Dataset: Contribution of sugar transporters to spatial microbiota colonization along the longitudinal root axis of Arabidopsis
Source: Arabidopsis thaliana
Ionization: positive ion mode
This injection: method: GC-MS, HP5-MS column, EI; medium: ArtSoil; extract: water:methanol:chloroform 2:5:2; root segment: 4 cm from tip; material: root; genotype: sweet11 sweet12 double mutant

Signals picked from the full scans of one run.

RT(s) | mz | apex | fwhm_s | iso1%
938 | 199.1 | 8.7e3 | 2 | -
938 | 93.0 | 8.6e3 | 2 | -
938 | 157.0 | 8.4e3 | 1 | 19
938 | 195.1 | 8.0e3 | 2 | -
938 | 361.2 | 7.8e3 | 2 | 31
938 | 101.0 | 7.7e3 | 2 | -
938 | 121.1 | 7.5e3 | 1 | 16
938 | 327.2 | 7.3e3 | 2 | -
938 | 107.1 | 6.5e3 | 2 | -
938 | 125.1 | 6.2e3 | 2 | -
938 | 154.1 | 6.1e3 | 1 | -
938 | 68.1 | 6.1e3 | 2 | -
938 | 82.1 | 5.9e3 | 2 | -
938 | 91.0 | 5.8e3 | 2 | -
938 | 126.1 | 5.7e3 | 2 | -
938 | 123.1 | 5.2e3 | 2 | -
938 | 311.2 | 4.7e3 | 2 | -
938 | 209.1 | 4.4e3 | 2 | -
938 | 182.1 | 4.3e3 | 2 | -
938 | 216.1 | 4.1e3 | 2 | -
938 | 204.1 | 3.9e3 | 2 | -
938 | 113.0 | 3.9e3 | 2 | -
938 | 153.1 | 3.7e3 | 2 | -
938 | 155.0 | 3.4e3 | 2 | -
938 | 168.1 | 3.3e3 | 2 | -
938 | 219.1 | 3.2e3 | 2 | -
938 | 88.0 | 3.0e3 | 2 | -
938 | 167.1 | 2.9e3 | 1 | -
938 | 210.1 | 2.3e3 | 1 | -
938 | 163.1 | 2.3e3 | 2 | -
938 | 297.1 | 2.1e3 | 2 | -
938 | 239.2 | 2.0e3 | 1 | -
938 | 102.0 | 1.9e3 | 2 | -
938 | 124.0 | 1.8e3 | 2 | -
938 | 169.0 | 3.1e3 | 2 | -
938 | 238.1 | 2.1e3 | 2 | -
938 | 177.0 | 1.7e3 | 2 | -
942 | 135.0 | 2.4e3 | 2 | -
942 | 182.1 | 1.4e4 | 1 | -
942 | 116.0 | 1.3e4 | 2 | -
942 | 61.0 | 7.9e3 | 2 | 9
942 | 72.1 | 7.5e3 | 1 | -
942 | 122.1 | 5.5e3 | 2 | -
942 | 91.0 | 3.8e3 | 2 | -
942 | 120.0 | 3.0e3 | 2 | -
942 | 185.1 | 3.0e3 | 2 | -
942 | 80.0 | 2.8e3 | 2 | -
942 | 68.0 | 2.7e3 | 2 | -
942 | 70.0 | 2.6e3 | 2 | -
942 | 108.0 | 2.5e3 | 2 | -
942 | 125.0 | 2.2e3 | 2 | -
942 | 123.0 | 2.0e3 | 2 | -
942 | 137.1 | 1.8e3 | 1 | -
942 | 178.1 | 1.8e3 | 2 | -
942 | 145.0 | 1.6e4 | 1 | -
942 | 69.0 | 1.5e4 | 2 | -
942 | 264.2 | 1.5e4 | 2 | 28
942 | 83.1 | 1.4e4 | 1 | -
942 | 183.1 | 1.4e4 | 1 | -
942 | 168.1 | 1.3e4 | 1 | -
942 | 133.0 | 1.3e4 | 2 | -
942 | 81.1 | 1.2e4 | 2 | -
942 | 154.1 | 1.2e4 | 2 | -
942 | 84.1 | 1.1e4 | 2 | -
942 | 208.1 | 1.1e4 | 2 | -
942 | 67.0 | 9.6e3 | 2 | -
942 | 96.1 | 9.2e3 | 1 | -
942 | 95.1 | 9.2e3 | 1 | -
942 | 210.1 | 7.7e3 | 2 | 22
942 | 226.1 | 7.3e3 | 2 | -
942 | 140.1 | 7.3e3 | 1 | -
942 | 110.1 | 7.2e3 | 2 | -
942 | 112.0 | 7.0e3 | 2 | -
942 | 105.0 | 6.8e3 | 2 | -
942 | 257.1 | 6.4e3 | 1 | 27
942 | 196.1 | 6.4e3 | 1 | -
942 | 156.1 | 6.3e3 | 1 | -
942 | 82.1 | 6.2e3 | 2 | -
942 | 252.1 | 6.0e3 | 2 | -
942 | 99.0 | 5.8e3 | 2 | -
942 | 111.1 | 5.7e3 | 2 | -
942 | 134.0 | 5.4e3 | 2 | -
942 | 89.0 | 5.1e3 | 1 | -
942 | 136.1 | 4.9e3 | 1 | -
942 | 180.1 | 4.5e3 | 2 | -
942 | 141.1 | 4.2e3 | 2 | -
942 | 237.1 | 4.2e3 | 1 | -
942 | 143.0 | 4.1e3 | 2 | -
942 | 85.0 | 4.0e3 | 2 | -
942 | 93.0 | 4.0e3 | 2 | -
942 | 173.0 | 3.7e3 | 2 | -
942 | 159.0 | 3.6e3 | 2 | -
942 | 150.1 | 3.6e3 | 2 | -
942 | 157.1 | 3.5e3 | 2 | -
942 | 184.1 | 3.4e3 | 2 | -
942 | 107.0 | 3.3e3 | 2 | -
942 | 164.1 | 3.2e3 | 2 | -
942 | 101.0 | 3.1e3 | 2 | -
942 | 124.1 | 3.0e3 | 2 | -
942 | 190.1 | 2.9e3 | 1 | -
942 | 71.0 | 2.8e3 | 2 | -
942 | 94.0 | 2.5e3 | 2 | -
942 | 86.0 | 2.4e3 | 2 | -
942 | 142.0 | 2.4e3 | 2 | -
942 | 189.0 | 2.2e3 | 2 | -
942 | 151.0 | 2.2e3 | 2 | -
942 | 253.1 | 2.2e3 | 3 | -
942 | 167.1 | 2.1e3 | 1 | -
942 | 87.0 | 1.9e3 | 2 | -
942 | 138.1 | 1.9e3 | 1 | -
942 | 254.1 | 1.8e3 | 2 | -
942 | 224.1 | 4.3e3 | 2 | -
942 | 292.1 | 4.1e3 | 2 | 33
942 | 188.1 | 3.0e3 | 2 | -
942 | 241.1 | 2.7e3 | 1 | 22
942 | 206.1 | 2.6e3 | 2 | -
942 | 128.0 | 2.6e3 | 2 | -
942 | 227.1 | 2.1e3 | 2 | -
942 | 109.0 | 2.1e3 | 2 | -
942 | 187.0 | 2.0e3 | 2 | -
942 | 121.0 | 1.9e3 | 2 | -
942 | 197.0 | 1.9e3 | 2 | -
942 | 333.1 | 4.4e3 | 2 | -
942 | 319.1 | 4.0e3 | 2 | 34
942 | 305.1 | 3.9e3 | 2 | 33
942 | 205.0 | 3.6e3 | 3 | -
942 | 334.1 | 1.9e3 | 2 | -
943 | 201.1 | 3.0e3 | 3 | -
944 | 234.0 | 3.0e3 | 2 | 27
944 | 204.0 | 3.6e3 | 3 | -
950 | 203.0 | 2.1e3 | 1 | -
953 | 354.1 | 2.7e3 | 1 | 37
953 | 155.0 | 1.9e3 | 2 | -
953 | 156.0 | 2.9e3 | 2 | -
955 | 333.1 | 1.9e3 | 2 | -
956 | 189.0 | 8.0e3 | 3 | -
956 | 359.1 | 2.3e3 | 2 | 36
956 | 101.0 | 2.3e3 | 4 | -
956 | 374.1 | 2.0e3 | 2 | 36
956 | 116.0 | 2.0e3 | 2 | -
956 | 190.0 | 1.9e3 | 2 | -
957 | 259.1 | 1.4e4 | 2 | 22
957 | 100.0 | 5.2e3 | 3 | -
957 | 173.0 | 1.8e3 | 3 | -
960 | 232.1 | 2.5e3 | 2 | -
960 | 132.0 | 2.4e3 | 2 | -
960 | 145.0 | 2.0e3 | 3 | -
960 | 102.0 | 1.9e3 | 2 | -
960 | 186.0 | 4.5e3 | 2 | -
960 | 130.0 | 4.2e3 | 2 | -
960 | 257.1 | 4.1e3 | 2 | -
960 | 202.0 | 3.9e3 | 2 | -
960 | 158.0 | 2.8e3 | 2 | -
960 | 233.1 | 2.8e3 | 3 | -
960 | 84.0 | 2.6e3 | 3 | -
960 | 156.0 | 2.1e3 | 2 | -
960 | 438.2 | 1.9e3 | 8 | -
960 | 170.0 | 1.7e3 | 2 | -
960 | 188.0 | 1.7e3 | 3 | -
960 | 89.0 | 1.7e3 | 3 | -
960 | 185.0 | 1.7e3 | 2 | -
960 | 227.0 | 6.4e3 | 2 | 27
960 | 213.0 | 2.8e3 | 2 | -
960 | 142.0 | 2.1e3 | 2 | -
960 | 115.0 | 1.9e3 | 6 | -
960 | 128.0 | 1.7e3 | 3 | -
960 | 171.0 | 2.7e3 | 3 | -
960 | 327.1 | 1.8e3 | 2 | 31
961 | 85.1 | 4.6e3 | 2 | -
961 | 71.1 | 4.8e3 | 2 | -
961 | 437.2 | 4.0e3 | 10 | -
961 | 113.0 | 1.7e3 | 3 | -
961 | 187.0 | 5.2e3 | 2 | -
961 | 99.1 | 2.1e3 | 2 | -
962 | 283.0 | 1.8e3 | 2 | 29
962 | 309.1 | 1.8e3 | 5 | -
963 | 308.1 | 4.5e3 | 2 | -
964 | 248.0 | 2.2e3 | 4 | -
965 | 323.1 | 2.7e3 | 4 | -
965 | 262.0 | 3.2e3 | 6 | -
965 | 119.0 | 2.4e3 | 8 | -
965 | 351.1 | 2.4e3 | 4 | 31
965 | 205.1 | 1.6e4 | 5 | -
965 | 203.0 | 3.6e3 | 2 | -
965 | 319.1 | 1.1e4 | 4 | 35
965 | 307.1 | 6.1e3 | 4 | -
965 | 306.1 | 3.0e3 | 4 | -
966 | 322.1 | 8.0e3 | 4 | -
966 | 277.1 | 2.5e3 | 6 | -
966 | 261.0 | 2.2e3 | 3 | -
966 | 117.0 | 7.7e3 | 5 | -
966 | 331.1 | 5.0e3 | 3 | -
966 | 91.0 | 2.6e3 | 10 | -
966 | 163.0 | 2.3e3 | 4 | -
966 | 103.0 | 1.5e4 | 5 | 14
966 | 133.0 | 6.8e3 | 7 | -
966 | 206.1 | 4.9e3 | 5 | -
966 | 157.0 | 3.8e3 | 4 | -
966 | 143.0 | 3.4e3 | 4 | -
966 | 321.1 | 2.8e3 | 5 | -
